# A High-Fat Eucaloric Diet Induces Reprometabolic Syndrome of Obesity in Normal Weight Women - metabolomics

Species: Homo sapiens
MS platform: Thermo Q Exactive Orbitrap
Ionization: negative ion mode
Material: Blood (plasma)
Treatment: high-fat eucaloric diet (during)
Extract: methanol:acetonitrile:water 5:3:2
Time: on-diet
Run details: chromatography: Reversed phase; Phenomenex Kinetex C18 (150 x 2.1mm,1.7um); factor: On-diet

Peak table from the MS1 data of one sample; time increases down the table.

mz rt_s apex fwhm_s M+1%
172.964 3 1.2e4 2 -
131.035 4 1.8e4 9 -
172.949 6 1.4e4 6 -
152.915 6 1.3e4 7 -
172.964 6 1.3e4 13 -
153.913 6 1.2e4 9 -
272.861 6 1.1e4 6 -
288.899 6 1.0e4 18 -
185.118 6 9.5e3 4 -
151.025 6 9.5e3 19 -
139.039 6 9.4e3 3 -
80.000 7 1.2e4 5 -
110.969 7 9.6e3 5 -
182.988 7 9.3e3 6 -
124.998 7 9.6e3 3 -
169.086 7 9.4e3 24 -
160.934 7 9.3e3 7 -
292.946 8 1.0e4 18 -
168.972 9 9.4e3 2 -
155.009 9 1.1e4 7 -
115.002 10 1.3e4 3 -
115.002 12 1.3e4 5 -
125.054 12 1.1e4 19 -
99.990 13 2.7e4 6 -
132.019 14 1.1e4 14 -
131.035 15 1.4e4 4 -
116.924 15 4.4e4 13 -
116.961 15 2.5e4 12 -
94.982 15 2.3e4 14 -
172.965 15 1.2e4 8 -
176.894 15 1.1e4 13 -
197.054 15 1.0e4 14 -
125.071 15 9.3e3 11 -
122.966 17 9.4e3 13 -
131.034 17 9.3e3 11 -
117.931 19 9.4e3 5 -
142.995 19 9.3e3 17 -
142.013 21 1.0e4 23 -
83.026 21 1.4e4 9 -
172.964 21 1.1e4 4 -
